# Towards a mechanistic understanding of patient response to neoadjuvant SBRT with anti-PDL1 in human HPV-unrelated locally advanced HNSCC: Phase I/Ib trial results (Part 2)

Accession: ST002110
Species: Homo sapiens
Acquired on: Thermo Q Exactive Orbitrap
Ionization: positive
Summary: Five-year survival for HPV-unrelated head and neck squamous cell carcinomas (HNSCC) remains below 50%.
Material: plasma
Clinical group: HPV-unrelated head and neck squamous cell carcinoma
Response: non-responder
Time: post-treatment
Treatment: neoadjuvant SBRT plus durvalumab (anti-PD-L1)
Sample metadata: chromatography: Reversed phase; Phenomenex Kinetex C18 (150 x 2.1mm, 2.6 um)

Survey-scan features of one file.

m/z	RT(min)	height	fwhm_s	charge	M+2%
106.001	3.69	4.8e3	6	-	-
130.095	3.69	4.1e3	8	-	-
72.081	3.69	1.9e3	4	-	-
214.253	3.69	1.5e3	4	-	-
179.933	3.70	1.2e4	6	-	-
136.112	3.70	8.4e3	3	-	-
866.535	3.70	5.2e3	3	-	-
585.270	3.72	1.3e5	3	1	6
629.234	3.72	3.5e4	3	1	-
584.262	3.72	1.7e4	3	-	-
299.138	3.72	1.2e4	3	-	-
607.252	3.72	1.1e4	3	1	-
687.193	3.72	6.3e3	2	-	-
794.060	3.72	4.2e3	4	-	-
181.930	3.72	8.1e3	5	-	-
258.817	3.72	3.6e3	3	-	-
78.031	3.72	2.5e3	3	-	-
125.084	3.72	2.2e3	10	-	-
121.974	3.73	8.8e4	6	-	-
140.904	3.73	2.3e4	5	-	-
196.865	3.73	1.7e4	5	-	-
198.862	3.73	1.4e4	5	-	-
308.816	3.73	1.0e4	3	-	-
220.865	3.73	1.0e4	3	-	-
173.078	3.73	8.3e3	3	-	-
110.071	3.73	8.2e3	3	-	-
256.820	3.73	6.5e3	5	-	-
865.526	3.73	5.6e3	3	-	-
264.852	3.73	5.5e3	2	-	-
266.849	3.73	4.8e3	2	-	-
318.844	3.73	4.8e3	2	-	-
790.535	3.73	4.6e3	4	1	-
864.523	3.73	4.6e3	4	-	-
862.508	3.73	3.8e3	4	-	-
896.466	3.73	3.4e3	5	-	-
137.107	3.73	3.2e3	3	-	-
783.515	3.73	2.9e3	11	-	-
261.892	3.73	2.9e3	4	-	-
164.998	3.73	2.8e3	10	-	-
144.113	3.73	2.8e3	5	-	-
482.404	3.73	1.9e3	4	-	-
226.951	3.74	2.4e5	2	1	-
89.068	3.74	2.2e5	7	1	-
780.551	3.74	2.2e5	3	1	-
158.964	3.74	2.1e5	2	-	-
153.138	3.74	1.9e5	2	1	-
69.045	3.74	1.9e5	2	1	-
88.112	3.74	1.8e5	2	1	-
216.922	3.74	1.5e5	2	-	-
82.945	3.74	1.5e5	3	-	-
145.979	3.74	1.1e5	2	-	-
150.128	3.74	1.1e5	2	1	-
132.003	3.74	1.0e5	3	1	-
247.166	3.74	9.7e4	2	1	-
107.967	3.74	7.7e4	2	-	-
162.907	3.74	6.5e4	2	-	-
147.977	3.74	6.2e4	2	-	-
96.922	3.74	5.4e4	3	-	-
203.933	3.74	5.4e4	3	-	-
804.551	3.74	5.2e4	3	1	-
148.935	3.74	5.0e4	2	-	-
86.096	3.74	4.5e4	2	-	-
122.096	3.74	4.5e4	2	1	-
218.919	3.74	4.4e4	2	-	-
138.906	3.74	4.0e4	5	-	-
206.894	3.74	3.5e4	2	-	-
184.889	3.74	3.2e4	2	-	-
121.966	3.74	3.1e4	3	-	-
136.112	3.74	3.0e4	2	-	-
171.185	3.74	3.0e4	2	-	-
242.925	3.74	2.8e4	2	-	-
194.117	3.74	2.8e4	2	-	-
294.938	3.74	2.7e4	2	-	-
88.076	3.74	2.6e4	13	-	-
148.993	3.74	2.6e4	4	-	-
190.902	3.74	2.3e4	2	-	-
208.891	3.74	2.3e4	2	-	-
231.928	3.74	2.3e4	4	-	-
118.122	3.74	2.3e4	3	-	-
130.159	3.74	2.2e4	2	-	-
232.896	3.74	2.1e4	2	-	-
165.925	3.74	2.0e4	2	-	-
362.926	3.74	1.9e4	2	-	-
838.509	3.74	1.9e4	5	1	50
830.566	3.74	1.9e4	3	1	-
176.143	3.74	1.9e4	2	-	-
185.115	3.74	1.8e4	10	-	-
165.113	3.74	1.7e4	2	-	-
150.932	3.74	1.7e4	2	-	-
326.876	3.74	1.7e4	2	-	-
262.180	3.74	1.6e4	2	-	-
243.941	3.74	1.6e4	2	-	-
316.847	3.74	1.5e4	2	-	-
848.538	3.74	1.5e4	3	1	-
98.919	3.74	1.5e4	2	-	-
199.990	3.74	1.5e4	2	-	-
778.535	3.74	1.5e4	3	-	-
128.143	3.74	1.4e4	2	-	-
306.819	3.74	1.4e4	3	-	-
723.541	3.74	1.3e4	5	-	-
